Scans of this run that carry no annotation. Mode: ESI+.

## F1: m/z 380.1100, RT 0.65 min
138.0657[136] 181.0717[1000] 182.0733[84] 203.0539[730] 219.0196[49] 221.0632[157] 237.0310[100] 255.0399[214] 273.0503[509] 274.0540[56]

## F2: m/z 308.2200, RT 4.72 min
122.0604[35] 136.0738[41] 179.1285[91] 192.1358[30] 262.2154[92] 290.2108[593] 291.2156[113] 308.2218[1000]

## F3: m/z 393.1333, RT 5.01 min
117.0687[60] 119.0454[73] 123.0439[370] 147.0434[309] 163.0371[83] 165.0549[113] 171.0434[127] 171.0807[173] 241.0865[1000] 242.0910[145]

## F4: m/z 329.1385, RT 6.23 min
121.0630[182] 146.0721[291] 147.0810[144] 149.0592[172] 151.0736[166] 163.0756[358] 164.0810[85] 177.0535[347] 177.0910[194] 178.0975[1000]

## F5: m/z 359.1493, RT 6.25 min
133.0652[146] 161.0594[169] 165.0893[123] 176.0823[158] 177.0539[588] 177.0896[127] 179.0682[218] 193.0841[743] 194.0913[185] 208.1081[1000]

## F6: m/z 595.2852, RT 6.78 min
203.0526[88] 265.0080[309] 283.0183[554] 284.0223[87] 313.2748[561] 314.2764[162] 415.2212[462] 416.2202[86] 433.2326[258] 595.2871[1000]

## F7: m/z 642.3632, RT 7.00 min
170.0817[78] 188.0909[287] 206.1035[130] 294.0703[108] 339.2895[1000] 340.2941[278] 463.2222[87] 540.3077[92] 558.3182[399] 559.3244[146]

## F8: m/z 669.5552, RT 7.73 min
184.0723[305] 346.2717[1000] 347.2744[236] 622.0261[517] 623.0276[70]

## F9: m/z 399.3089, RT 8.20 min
111.1167[31] 175.0136[103] 231.0789[57] 399.3075[1000]

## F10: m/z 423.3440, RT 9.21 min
140.1430[1000] 141.1478[96] 184.1281[53]

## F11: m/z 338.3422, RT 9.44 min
85.1008[60] 100.0757[72] 111.0815[73] 142.1226[129] 156.1403[78] 157.1427[66] 170.1515[194] 184.1694[95] 282.2846[96] 338.3431[1000]

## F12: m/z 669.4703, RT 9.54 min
277.1764[7] 335.1850[23] 335.2169[33] 336.3268[14] 348.3246[17] 391.2421[17] 622.0290[9] 666.5102[12] 667.4544[22] 669.4700[1000]

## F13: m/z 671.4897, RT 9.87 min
141.1324[51] 184.0723[112] 355.2806[217] 635.5229[65] 669.4713[1000]

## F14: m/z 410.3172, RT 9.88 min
121.1020[47] 150.0674[178] 151.0744[1000] 152.0807[61] 165.0891[93] 189.0901[59] 191.1066[296] 203.1059[85] 206.1171[58] 217.1250[62]

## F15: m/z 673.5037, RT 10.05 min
184.0724[156] 337.2390[51] 670.4756[63] 671.4143[64] 671.4871[380] 673.4996[1000]

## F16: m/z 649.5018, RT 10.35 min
313.2733[18] 335.2121[16] 337.2333[65] 338.2376[14] 393.2631[53] 394.2649[19] 479.3647[18] 647.3976[15] 647.4830[254] 649.5012[1000]

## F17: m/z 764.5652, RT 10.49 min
184.0719[12] 482.3113[7] 764.5649[1000]

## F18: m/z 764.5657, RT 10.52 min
184.0725[38] 262.2505[10] 601.4871[14] 762.5989[13] 764.5657[1000]

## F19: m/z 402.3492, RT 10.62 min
136.0503[301] 137.0588[1000] 138.0662[457] 149.0599[52] 150.0670[211] 163.0750[125] 177.0910[707] 178.0938[119] 191.1077[78] 402.3476[559]

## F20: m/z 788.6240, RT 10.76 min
184.0721[344] 262.2508[328] 280.2632[449] 298.2730[238] 521.3792[637] 522.3823[196] 590.5470[205] 608.5628[1000] 609.5676[579] 626.5698[547]

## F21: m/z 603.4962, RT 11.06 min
293.2107[15] 319.2223[88] 320.2318[25] 321.2396[17] 323.2545[17] 325.2110[16] 600.4702[15] 601.4821[74] 601.5291[25] 603.4949[1000]

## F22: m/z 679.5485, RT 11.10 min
263.2373[8] 322.2720[6] 337.2738[8] 339.2511[25] 341.3014[9] 395.2743[10] 676.5491[46] 677.5456[35] 679.5490[1000]

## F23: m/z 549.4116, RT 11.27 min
155.1440[76] 183.1741[51] 271.1930[123] 299.2213[157] 355.2917[84] 411.3476[110] 439.3738[177] 440.3739[64] 461.3702[89] 549.4139[1000]

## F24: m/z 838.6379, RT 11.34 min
838.4894[16] 838.6394[1000]

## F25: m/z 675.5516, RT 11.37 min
321.2316[17] 337.2359[49] 337.3125[26] 391.2800[40] 393.2972[156] 394.2989[70] 603.4902[22] 672.5318[26] 673.5301[193] 675.5533[1000]

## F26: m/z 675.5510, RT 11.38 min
319.2240[35] 321.2383[46] 337.2336[83] 337.3074[38] 391.2792[41] 393.2970[161] 394.3029[43] 672.5326[57] 673.5299[321] 675.5506[1000]

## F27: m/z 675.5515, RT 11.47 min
314.2745[38] 321.2405[52] 355.2869[34] 393.2987[65] 603.4893[28] 613.4842[35] 614.4716[38] 673.4983[156] 675.5515[1000]

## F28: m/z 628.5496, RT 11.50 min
313.2747[387] 314.2788[157] 321.2385[204] 343.1790[79] 343.2200[1000] 344.2242[259] 355.2794[76] 575.5057[132] 593.5135[103] 609.4824[86]

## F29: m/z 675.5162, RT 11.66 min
263.2006[48] 293.2073[126] 294.2128[31] 321.2407[45] 383.3150[35] 419.2780[73] 587.4649[77] 588.4636[43] 673.4998[59] 675.5187[1000]

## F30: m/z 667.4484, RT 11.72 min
601.4821[52] 651.7617[68] 667.4490[1000]

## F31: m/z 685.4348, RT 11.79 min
685.4357[1000]

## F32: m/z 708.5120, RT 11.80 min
495.2660[592] 496.2658[227] 551.3301[891] 552.3314[368] 607.3918[1000] 608.3942[465] 609.3995[73] 663.4543[816] 664.4577[404] 665.4608[106]

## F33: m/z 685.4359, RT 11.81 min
685.4357[1000]

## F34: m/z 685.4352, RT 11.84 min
685.4356[1000]

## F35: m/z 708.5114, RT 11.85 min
439.2029[86] 495.2672[714] 496.2686[174] 551.3297[958] 552.3329[544] 607.3918[1000] 608.3956[411] 663.4520[923] 664.4572[498] 665.4625[137]

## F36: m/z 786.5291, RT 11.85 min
123.0915[109] 124.0857[1000] 125.0834[140] 495.2602[74] 551.3253[86] 563.4630[55] 607.3943[130] 608.4000[48] 663.4592[74] 784.4795[308]

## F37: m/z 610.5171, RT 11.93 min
607.5039[42] 610.5161[1000]

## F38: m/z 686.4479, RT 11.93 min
423.2621[127] 615.4969[656] 616.4998[325] 617.5002[136] 670.7830[60] 671.1146[94] 683.4429[97] 686.4481[1000]

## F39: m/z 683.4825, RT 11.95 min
615.4974[1000] 616.4988[417] 617.5062[94]

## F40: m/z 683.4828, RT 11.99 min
615.4943[1000] 616.4991[455] 617.5087[94]

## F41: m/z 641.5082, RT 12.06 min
245.2264[51] 337.2755[56] 341.3043[142] 342.3105[57] 355.2822[108] 621.5485[75] 639.4172[51] 641.5121[1000]

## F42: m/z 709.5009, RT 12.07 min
641.5123[1000] 642.5134[477] 643.5220[106] 706.1339[53] 706.4693[58] 707.5822[49]

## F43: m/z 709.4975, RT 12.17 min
641.5099[1000] 642.5162[511] 643.5162[95] 705.7939[123] 706.1381[104] 706.4669[90] 706.5604[46]

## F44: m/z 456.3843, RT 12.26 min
190.0870[133] 191.0919[54] 456.3827[1000]

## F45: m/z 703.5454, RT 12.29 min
293.2073[80] 321.2374[136] 447.3087[72] 615.4949[94] 701.5427[63] 703.5464[1000]

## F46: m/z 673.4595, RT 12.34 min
383.3152[120] 405.2975[52] 406.3024[42] 439.3795[70] 461.3599[50] 605.4745[1000] 606.4733[311] 607.4824[65] 670.5590[48]

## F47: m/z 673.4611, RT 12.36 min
183.1760[44] 383.3109[111] 405.2834[42] 439.3787[55] 461.3589[98] 605.4733[1000] 606.4770[425] 607.4821[83]

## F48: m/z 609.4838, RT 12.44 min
327.2261[1000] 328.2315[219] 609.4810[366]

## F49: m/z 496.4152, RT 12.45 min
232.1335[107] 233.1370[42] 494.5657[176] 496.4136[1000]

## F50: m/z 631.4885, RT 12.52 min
327.2512[102] 349.2356[58] 353.2584[50] 381.2998[55] 409.3247[60] 521.4570[133] 522.4517[49] 543.4353[54] 631.4924[1000]

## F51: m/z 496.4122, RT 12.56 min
232.1334[195] 233.1406[46] 494.5601[118] 496.4127[1000]

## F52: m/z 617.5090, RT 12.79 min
413.9767[97] 455.9863[183] 475.9932[102] 477.9864[217] 540.0031[463] 558.0089[125] 617.5062[1000]

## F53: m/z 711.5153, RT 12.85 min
643.5284[1000] 644.5284[386] 645.5262[114]

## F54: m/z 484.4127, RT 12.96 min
218.1166[136] 219.1170[37] 481.5172[42] 482.5262[16] 484.4142[1000]

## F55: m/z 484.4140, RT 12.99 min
135.0042[13] 218.1176[151] 219.1221[36] 481.5228[8] 484.4142[1000]

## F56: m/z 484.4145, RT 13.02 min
218.1175[126] 219.1226[45] 481.5174[5] 484.4141[1000]

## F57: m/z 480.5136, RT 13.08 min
218.1147[33] 228.2332[44] 256.2646[56] 480.5153[1000]

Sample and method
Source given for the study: food metagenome
Acquired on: maXis
Extract: ethanol-water (19:1)
Method: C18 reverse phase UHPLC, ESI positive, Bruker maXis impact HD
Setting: solid material, frozen
Material: Chocolate_sweet_or_dark_with_almonds
Project: GFOP - Food - Beverage - Data set 1
Accession: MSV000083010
